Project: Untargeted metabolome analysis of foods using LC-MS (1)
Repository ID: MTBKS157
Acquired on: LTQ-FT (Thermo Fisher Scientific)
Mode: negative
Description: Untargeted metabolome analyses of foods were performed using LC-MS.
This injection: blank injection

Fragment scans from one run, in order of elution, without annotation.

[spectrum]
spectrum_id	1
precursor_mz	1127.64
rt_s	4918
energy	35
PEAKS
{859.66, 90}
{913.36, 745}
{942.44, 203}
{1053.65, 310}
{1109.32, 1000}
{1115.01, 118}

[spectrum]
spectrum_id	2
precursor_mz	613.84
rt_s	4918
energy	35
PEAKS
{387.12, 417}
{454.40, 112}
{517.55, 212}
{527.50, 334}
{545.24, 181}
{557.57, 194}
{563.05, 299}
{567.11, 1000}
{567.98, 249}
{568.97, 486}
{569.78, 197}
{571.67, 428}
{575.13, 197}
{576.41, 215}
{577.24, 162}
{578.89, 264}
{583.05, 167}
{590.79, 258}
{591.40, 380}
{595.29, 339}
{596.08, 304}
{613.67, 186}

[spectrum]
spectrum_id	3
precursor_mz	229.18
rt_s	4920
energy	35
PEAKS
{74.99, 76}
{85.00, 31}
{92.90, 53}
{123.05, 130}
{134.82, 62}
{145.86, 53}
{160.23, 84}
{167.17, 108}
{173.07, 176}
{183.06, 300}
{185.03, 176}
{185.70, 28}
{199.05, 22}
{209.24, 29}
{211.09, 1000}
{213.01, 283}
{213.87, 45}

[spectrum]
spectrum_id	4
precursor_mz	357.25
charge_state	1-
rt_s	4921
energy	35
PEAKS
{315.25, 27}
{325.25, 31}
{327.37, 29}
{339.89, 24}
{341.29, 1000}
{342.14, 30}
{343.24, 133}

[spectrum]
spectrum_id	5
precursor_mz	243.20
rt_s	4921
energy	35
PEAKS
{92.86, 39}
{97.06, 35}
{158.98, 33}
{164.86, 34}
{171.09, 26}
{175.04, 60}
{181.20, 42}
{197.18, 199}
{199.08, 213}
{199.79, 30}
{203.02, 74}
{207.05, 78}
{213.44, 44}
{215.07, 34}
{216.14, 33}
{223.11, 90}
{225.15, 1000}
{225.92, 123}
{227.23, 186}
{243.30, 28}

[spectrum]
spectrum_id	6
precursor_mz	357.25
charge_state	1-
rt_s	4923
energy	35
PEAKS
{187.11, 23}
{201.27, 22}
{243.16, 27}
{257.26, 24}
{285.30, 33}
{297.37, 30}
{299.29, 32}
{311.27, 42}
{313.43, 33}
{323.32, 147}
{339.29, 1000}
{341.27, 144}

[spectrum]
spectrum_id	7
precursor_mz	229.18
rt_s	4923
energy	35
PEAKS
{82.92, 26}
{93.09, 97}
{115.05, 26}
{142.81, 27}
{169.04, 74}
{183.09, 356}
{185.02, 376}
{200.97, 51}
{202.81, 73}
{211.10, 1000}
{213.22, 202}
{214.99, 126}

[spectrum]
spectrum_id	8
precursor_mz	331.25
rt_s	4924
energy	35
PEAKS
{269.24, 24}
{313.27, 1000}
{315.30, 37}

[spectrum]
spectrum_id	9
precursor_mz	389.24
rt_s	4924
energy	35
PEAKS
{159.01, 63}
{162.20, 58}
{172.92, 53}
{176.96, 65}
{185.28, 63}
{188.96, 71}
{191.04, 98}
{199.42, 43}
{213.11, 62}
{227.15, 26}
{229.14, 23}
{233.41, 31}
{243.05, 43}
{288.51, 28}
{293.09, 30}
{339.27, 56}
{343.21, 72}
{345.16, 123}
{352.95, 54}
{371.29, 1000}
{372.34, 93}
{373.48, 95}

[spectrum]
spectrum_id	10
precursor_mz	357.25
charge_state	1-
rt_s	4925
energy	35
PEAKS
{229.14, 32}
{255.20, 22}
{257.19, 33}
{285.17, 29}
{299.29, 25}
{313.17, 56}
{321.25, 23}
{323.28, 104}
{339.29, 1000}
{341.36, 125}

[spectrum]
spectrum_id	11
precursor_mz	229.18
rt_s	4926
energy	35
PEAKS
{72.88, 35}
{129.92, 23}
{169.07, 53}
{183.08, 386}
{184.98, 412}
{187.22, 97}
{193.24, 44}
{199.14, 60}
{209.18, 60}
{211.00, 1000}
{213.12, 194}

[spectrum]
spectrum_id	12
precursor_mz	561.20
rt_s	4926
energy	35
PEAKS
{213.29, 55}
{253.08, 49}
{257.30, 49}
{297.74, 57}
{334.04, 76}
{445.99, 146}
{447.09, 125}
{448.96, 228}
{464.71, 54}
{465.39, 165}
{476.14, 56}
{493.27, 58}
{514.65, 391}
{515.38, 1000}
{517.04, 265}
{524.41, 179}
{525.26, 132}
{530.60, 173}
{542.38, 432}
{543.33, 96}
{552.24, 148}
{553.89, 76}

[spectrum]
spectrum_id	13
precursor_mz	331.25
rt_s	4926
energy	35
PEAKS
{268.22, 44}
{285.05, 33}
{286.97, 24}
{313.27, 1000}

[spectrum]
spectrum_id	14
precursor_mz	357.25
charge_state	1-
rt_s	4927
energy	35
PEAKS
{146.87, 26}
{313.13, 30}
{315.20, 53}
{322.93, 20}
{324.11, 34}
{325.35, 42}
{341.24, 1000}
{342.02, 36}
{343.25, 96}

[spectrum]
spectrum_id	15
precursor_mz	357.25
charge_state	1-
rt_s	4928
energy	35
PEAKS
{229.15, 35}
{271.35, 44}
{285.39, 21}
{297.39, 32}
{299.32, 21}
{313.36, 35}
{321.21, 26}
{323.42, 92}
{339.29, 1000}
{341.33, 107}

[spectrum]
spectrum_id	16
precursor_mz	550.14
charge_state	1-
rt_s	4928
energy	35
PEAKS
{166.85, 118}
{201.88, 55}
{219.90, 644}
{253.92, 65}
{262.23, 31}
{354.18, 64}
{388.21, 35}
{430.26, 45}
{451.07, 77}
{454.31, 1000}
{459.42, 37}
{480.54, 42}
{491.97, 120}
{494.13, 38}
{503.38, 137}
{504.27, 39}
{511.96, 51}
{513.81, 178}
{514.44, 356}
{528.24, 109}
{531.65, 163}
{532.29, 175}

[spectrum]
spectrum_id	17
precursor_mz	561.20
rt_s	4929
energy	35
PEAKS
{191.16, 143}
{222.14, 82}
{285.06, 84}
{315.26, 108}
{326.16, 134}
{375.97, 51}
{381.20, 193}
{419.28, 66}
{446.07, 75}
{465.32, 326}
{507.28, 80}
{514.23, 506}
{515.23, 1000}
{516.68, 158}
{517.47, 53}
{525.30, 137}
{533.87, 96}
{538.80, 537}
{541.86, 278}
{543.14, 694}
{544.26, 129}
{551.59, 69}

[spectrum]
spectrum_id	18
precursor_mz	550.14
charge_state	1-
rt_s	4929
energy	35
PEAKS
{203.81, 73}
{219.97, 155}
{220.90, 121}
{221.86, 634}
{352.14, 51}
{387.38, 49}
{394.82, 62}
{420.37, 88}
{455.35, 325}
{456.25, 1000}
{463.35, 49}
{480.62, 137}
{492.59, 51}
{496.40, 57}
{505.11, 52}
{506.29, 497}
{508.15, 280}
{514.33, 363}
{515.13, 172}
{516.26, 86}
{533.37, 277}
{534.39, 250}

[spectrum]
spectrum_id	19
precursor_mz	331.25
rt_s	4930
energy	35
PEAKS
{287.24, 38}
{313.26, 1000}

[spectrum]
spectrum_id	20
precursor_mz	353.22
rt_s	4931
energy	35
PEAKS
{223.22, 27}
{259.35, 75}
{281.04, 40}
{308.34, 21}
{309.20, 50}
{335.19, 1000}
{337.35, 265}

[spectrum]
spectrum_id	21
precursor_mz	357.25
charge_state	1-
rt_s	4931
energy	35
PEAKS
{313.11, 41}
{323.09, 23}
{340.60, 155}
{341.34, 1000}
{343.28, 114}

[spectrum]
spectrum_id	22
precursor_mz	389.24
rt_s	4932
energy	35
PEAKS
{144.91, 40}
{159.13, 28}
{173.09, 27}
{185.09, 76}
{191.04, 112}
{209.17, 38}
{213.32, 25}
{229.48, 30}
{230.89, 28}
{247.28, 30}
{294.10, 23}
{335.10, 39}
{343.28, 118}
{345.06, 29}
{347.04, 54}
{355.38, 37}
{357.08, 46}
{359.47, 38}
{361.36, 23}
{371.29, 1000}
{372.37, 179}
{373.42, 79}

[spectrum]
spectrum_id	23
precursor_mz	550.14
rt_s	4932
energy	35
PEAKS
{219.82, 610}
{243.97, 34}
{323.05, 36}
{345.50, 31}
{357.18, 30}
{384.45, 54}
{429.45, 56}
{454.27, 1000}
{456.73, 37}
{465.92, 52}
{476.44, 38}
{487.29, 33}
{501.46, 35}
{504.28, 212}
{506.13, 195}
{511.19, 49}
{514.30, 216}
{517.75, 114}
{531.62, 169}
{532.36, 106}
{533.34, 35}
{535.38, 36}

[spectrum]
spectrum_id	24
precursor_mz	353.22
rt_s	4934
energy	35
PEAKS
{241.40, 24}
{257.01, 26}
{259.27, 141}
{267.27, 26}
{294.96, 40}
{309.31, 132}
{311.35, 30}
{317.13, 20}
{335.23, 1000}
{337.16, 217}

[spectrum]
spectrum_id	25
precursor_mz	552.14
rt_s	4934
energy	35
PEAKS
{203.79, 68}
{219.83, 158}
{220.88, 25}
{221.81, 557}
{312.22, 25}
{329.80, 38}
{401.53, 28}
{410.53, 39}
{454.21, 132}
{456.11, 1000}
{462.25, 56}
{505.67, 108}
{506.33, 310}
{507.36, 131}
{508.45, 36}
{514.31, 76}
{515.58, 181}
{516.28, 107}
{521.39, 40}
{534.10, 103}
{534.83, 25}
{548.36, 39}

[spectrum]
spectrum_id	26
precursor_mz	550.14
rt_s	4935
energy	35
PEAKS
{201.89, 123}
{219.86, 622}
{356.33, 55}
{401.66, 39}
{412.34, 26}
{454.27, 1000}
{485.89, 23}
{504.26, 114}
{506.19, 42}
{512.43, 31}
{513.63, 47}
{514.25, 118}
{521.42, 22}
{522.40, 41}
{532.07, 238}
{533.07, 37}
{540.93, 26}

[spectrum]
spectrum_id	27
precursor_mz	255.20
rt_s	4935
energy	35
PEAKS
{97.03, 23}
{129.10, 33}
{139.08, 34}
{153.21, 46}
{157.09, 35}
{171.30, 94}
{182.96, 43}
{188.22, 94}
{195.32, 148}
{197.20, 67}
{211.17, 777}
{225.43, 55}
{226.52, 38}
{227.45, 74}
{237.14, 1000}
{237.93, 26}
{238.97, 66}

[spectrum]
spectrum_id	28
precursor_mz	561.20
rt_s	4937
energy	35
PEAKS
{256.69, 204}
{260.75, 53}
{285.28, 63}
{298.90, 75}
{304.14, 51}
{358.86, 69}
{414.13, 77}
{433.18, 140}
{453.23, 58}
{464.33, 57}
{465.53, 175}
{474.37, 134}
{497.29, 115}
{515.20, 1000}
{517.03, 249}
{525.03, 97}
{534.74, 94}
{542.48, 88}
{543.28, 433}
{544.24, 164}
{546.09, 66}
{552.16, 175}

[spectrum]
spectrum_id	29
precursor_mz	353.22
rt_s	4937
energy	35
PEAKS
{224.97, 30}
{237.21, 41}
{241.35, 20}
{243.32, 27}
{257.36, 24}
{259.25, 177}
{296.95, 22}
{306.97, 28}
{309.16, 46}
{310.78, 23}
{317.27, 40}
{333.46, 21}
{335.26, 1000}
{337.37, 269}
{338.25, 28}

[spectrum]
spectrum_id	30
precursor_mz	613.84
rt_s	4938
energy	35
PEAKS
{255.47, 184}
{281.87, 146}
{303.04, 207}
{343.16, 179}
{359.15, 205}
{429.31, 167}
{472.18, 307}
{485.97, 145}
{513.25, 322}
{517.06, 150}
{525.01, 97}
{528.20, 105}
{536.55, 344}
{545.07, 250}
{560.84, 131}
{568.23, 1000}
{575.16, 222}
{577.28, 454}
{578.21, 96}
{586.37, 371}
{595.20, 736}
{596.00, 249}

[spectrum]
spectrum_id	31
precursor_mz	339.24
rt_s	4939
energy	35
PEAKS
{183.03, 45}
{295.28, 36}
{321.28, 1000}
{323.25, 145}

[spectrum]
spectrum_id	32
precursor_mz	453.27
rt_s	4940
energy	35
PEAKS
{201.03, 29}
{367.19, 34}
{407.38, 1000}
{416.44, 22}
{417.17, 30}
{434.54, 21}
{435.33, 89}

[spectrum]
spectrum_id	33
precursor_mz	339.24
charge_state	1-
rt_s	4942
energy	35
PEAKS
{183.00, 35}
{295.13, 48}
{321.26, 1000}
{322.10, 23}
{323.31, 222}

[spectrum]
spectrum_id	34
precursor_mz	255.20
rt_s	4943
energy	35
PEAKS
{94.98, 24}
{110.91, 26}
{138.79, 29}
{169.22, 27}
{183.07, 172}
{195.50, 36}
{209.15, 28}
{211.17, 786}
{226.29, 34}
{227.11, 26}
{237.22, 1000}
{238.45, 36}

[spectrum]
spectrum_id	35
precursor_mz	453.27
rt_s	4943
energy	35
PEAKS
{200.99, 39}
{384.91, 36}
{388.92, 24}
{407.36, 1000}
{409.07, 22}
{409.89, 28}
{426.15, 33}
{435.07, 161}
{436.07, 35}
{439.40, 24}

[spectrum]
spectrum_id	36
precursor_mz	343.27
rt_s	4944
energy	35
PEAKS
{141.10, 22}
{219.19, 29}
{227.23, 28}
{233.09, 20}
{258.33, 41}
{279.26, 27}
{281.39, 59}
{297.19, 80}
{299.06, 139}
{301.24, 21}
{307.46, 62}
{309.37, 33}
{311.37, 73}
{323.35, 24}
{325.39, 1000}
{326.74, 37}
{327.41, 95}

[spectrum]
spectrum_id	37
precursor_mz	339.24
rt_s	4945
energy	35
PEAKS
{182.97, 72}
{245.26, 21}
{295.23, 37}
{311.25, 22}
{321.28, 1000}
{323.32, 134}

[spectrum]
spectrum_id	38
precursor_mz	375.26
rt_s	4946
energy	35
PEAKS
{142.09, 37}
{161.70, 28}
{187.00, 29}
{211.07, 44}
{212.62, 32}
{229.08, 58}
{259.20, 44}
{277.20, 34}
{285.21, 41}
{303.22, 37}
{315.28, 51}
{325.43, 32}
{329.29, 119}
{331.26, 159}
{339.27, 88}
{339.89, 33}
{341.27, 35}
{343.42, 322}
{355.43, 43}
{357.34, 1000}
{359.22, 43}
{360.18, 55}

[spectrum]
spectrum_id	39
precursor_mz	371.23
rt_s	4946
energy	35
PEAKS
{269.24, 22}
{277.35, 33}
{311.30, 46}
{325.17, 50}
{326.01, 23}
{327.29, 71}
{335.38, 44}
{339.25, 23}
{345.51, 25}
{352.68, 90}
{353.37, 1000}
{355.24, 131}

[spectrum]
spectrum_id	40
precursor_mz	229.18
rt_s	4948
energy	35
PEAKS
{75.15, 27}
{93.07, 107}
{94.76, 57}
{99.04, 52}
{124.95, 33}
{132.99, 37}
{137.03, 22}
{144.90, 30}
{157.15, 33}
{169.07, 57}
{171.22, 46}
{183.26, 266}
{184.90, 260}
{199.00, 38}
{208.95, 53}
{209.55, 39}
{211.10, 1000}
{212.96, 234}
{229.15, 26}

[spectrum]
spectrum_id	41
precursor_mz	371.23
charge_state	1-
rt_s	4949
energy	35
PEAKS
{171.09, 21}
{221.03, 33}
{285.21, 29}
{299.32, 28}
{301.50, 22}
{325.32, 80}
{327.30, 200}
{335.17, 64}
{353.25, 1000}
{355.33, 52}

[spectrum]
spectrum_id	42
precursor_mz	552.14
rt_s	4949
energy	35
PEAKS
{203.16, 70}
{203.90, 147}
{219.87, 350}
{220.83, 112}
{221.88, 770}
{239.20, 106}
{339.20, 75}
{358.21, 96}
{454.32, 216}
{455.30, 372}
{456.18, 1000}
{505.38, 127}
{506.26, 369}
{507.33, 234}
{508.15, 200}
{514.38, 365}
{515.34, 249}
{516.26, 281}
{533.23, 255}
{534.60, 196}
{537.29, 121}
{543.41, 81}

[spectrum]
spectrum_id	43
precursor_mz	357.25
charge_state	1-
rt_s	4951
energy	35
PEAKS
{215.13, 30}
{229.14, 31}
{243.19, 22}
{257.10, 28}
{271.17, 29}
{285.21, 44}
{297.27, 26}
{299.27, 24}
{311.46, 21}
{313.24, 41}
{323.41, 134}
{339.25, 1000}
{341.38, 143}

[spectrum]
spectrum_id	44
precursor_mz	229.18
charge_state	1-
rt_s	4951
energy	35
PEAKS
{96.93, 46}
{112.94, 41}
{143.77, 60}
{167.21, 160}
{168.95, 213}
{170.97, 52}
{183.15, 886}
{185.01, 279}
{187.17, 45}
{188.70, 22}
{190.64, 86}
{192.88, 190}
{201.14, 66}
{209.04, 63}
{211.05, 1000}
{213.20, 310}
{229.21, 91}

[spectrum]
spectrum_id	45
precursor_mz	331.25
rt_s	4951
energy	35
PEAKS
{287.12, 21}
{295.34, 22}
{313.29, 1000}
{315.22, 27}

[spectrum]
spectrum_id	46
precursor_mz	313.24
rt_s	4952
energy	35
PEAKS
{183.08, 127}
{197.28, 139}
{199.17, 24}
{213.12, 28}
{219.41, 39}
{225.18, 26}
{229.20, 44}
{239.04, 73}
{251.25, 225}
{253.31, 81}
{255.10, 56}
{264.94, 95}
{267.33, 154}
{269.32, 312}
{270.28, 21}
{277.47, 44}
{283.39, 41}
{295.30, 1000}
{296.19, 38}
{297.15, 214}

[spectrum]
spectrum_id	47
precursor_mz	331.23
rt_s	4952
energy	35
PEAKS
{285.06, 24}
{295.50, 34}
{313.34, 1000}
{315.37, 29}

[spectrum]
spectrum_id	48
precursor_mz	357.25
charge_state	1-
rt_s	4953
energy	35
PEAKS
{199.04, 24}
{201.15, 25}
{255.16, 27}
{285.33, 36}
{297.24, 38}
{299.19, 37}
{311.18, 23}
{323.39, 100}
{339.26, 1000}
{341.34, 103}

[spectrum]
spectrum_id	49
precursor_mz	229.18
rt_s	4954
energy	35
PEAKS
{75.12, 35}
{87.06, 21}
{92.77, 75}
{100.97, 31}
{128.95, 31}
{149.18, 45}
{157.25, 51}
{160.85, 30}
{168.07, 21}
{169.18, 71}
{183.16, 435}
{184.04, 35}
{185.08, 498}
{185.71, 39}
{187.23, 98}
{193.18, 37}
{202.83, 48}
{209.21, 155}
{211.08, 1000}
{213.05, 154}

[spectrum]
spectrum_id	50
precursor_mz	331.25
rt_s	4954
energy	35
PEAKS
{313.26, 1000}

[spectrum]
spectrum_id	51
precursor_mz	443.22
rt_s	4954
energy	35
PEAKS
{182.90, 149}
{257.25, 183}
{261.23, 147}
{267.44, 112}
{271.34, 114}
{274.13, 122}
{299.07, 130}
{337.21, 132}
{339.27, 158}
{344.34, 182}
{353.32, 542}
{367.17, 128}
{385.31, 345}
{387.45, 617}
{388.90, 315}
{389.51, 167}
{397.15, 1000}
{398.87, 208}
{399.70, 252}
{407.10, 238}
{408.23, 251}
{425.28, 625}

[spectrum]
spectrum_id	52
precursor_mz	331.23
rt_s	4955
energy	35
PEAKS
{285.23, 25}
{287.07, 25}
{295.25, 23}
{313.26, 1000}
{315.14, 30}

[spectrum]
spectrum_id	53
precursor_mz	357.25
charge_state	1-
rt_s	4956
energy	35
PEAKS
{229.17, 29}
{263.25, 20}
{271.15, 30}
{273.22, 44}
{285.26, 56}
{299.33, 21}
{313.19, 36}
{323.33, 103}
{339.26, 1000}
{341.30, 129}

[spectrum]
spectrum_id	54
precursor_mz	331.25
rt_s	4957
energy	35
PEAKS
{268.36, 22}
{313.25, 1000}
{315.35, 28}

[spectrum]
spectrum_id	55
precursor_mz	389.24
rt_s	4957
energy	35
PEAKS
{120.89, 28}
{172.82, 114}
{185.09, 156}
{191.10, 139}
{199.09, 68}
{209.23, 29}
{213.23, 31}
{215.19, 34}
{243.32, 80}
{247.15, 29}
{261.27, 63}
{303.45, 29}
{329.31, 29}
{343.09, 46}
{345.16, 53}
{353.27, 129}
{355.28, 38}
{361.09, 46}
{370.65, 41}
{371.33, 1000}
{372.32, 143}
{373.28, 76}

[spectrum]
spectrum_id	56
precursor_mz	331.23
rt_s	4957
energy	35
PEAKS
{313.28, 1000}
{315.19, 26}

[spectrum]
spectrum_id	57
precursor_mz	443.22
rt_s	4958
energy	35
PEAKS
{205.11, 289}
{230.94, 119}
{313.25, 132}
{327.15, 107}
{333.59, 108}
{335.32, 387}
{349.27, 146}
{353.46, 930}
{355.16, 209}
{369.22, 123}
{382.85, 214}
{387.36, 395}
{397.05, 829}
{399.27, 539}
{406.35, 165}
{407.33, 552}
{408.10, 129}
{415.73, 193}
{424.34, 607}
{425.06, 1000}
{425.95, 140}
{443.14, 144}

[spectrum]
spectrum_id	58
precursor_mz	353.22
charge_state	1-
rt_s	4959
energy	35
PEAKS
{241.28, 48}
{259.32, 227}
{285.18, 21}
{288.29, 51}
{308.88, 36}
{318.09, 24}
{319.22, 25}
{334.63, 24}
{335.27, 1000}
{337.29, 280}

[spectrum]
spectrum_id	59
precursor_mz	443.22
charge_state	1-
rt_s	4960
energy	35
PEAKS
{157.46, 123}
{203.04, 168}
{221.16, 113}
{235.20, 191}
{259.33, 101}
{319.37, 102}
{327.22, 123}
{335.45, 228}
{337.40, 154}
{353.37, 383}
{371.30, 128}
{375.23, 147}
{384.79, 169}
{387.35, 1000}
{390.27, 121}
{397.29, 596}
{399.28, 551}
{400.94, 123}
{408.22, 121}
{409.39, 169}
{425.24, 555}
{426.19, 108}

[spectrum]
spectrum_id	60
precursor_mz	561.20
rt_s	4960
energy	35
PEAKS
{252.57, 93}
{258.87, 153}
{278.20, 88}
{331.36, 254}
{362.20, 108}
{425.17, 134}
{447.24, 218}
{458.25, 183}
{464.10, 221}
{465.56, 168}
{475.52, 213}
{488.46, 103}
{493.07, 392}
{499.33, 121}
{502.27, 177}
{514.74, 1000}
{515.51, 157}
{516.15, 206}
{517.49, 113}
{525.02, 612}
{542.56, 440}
{543.43, 292}
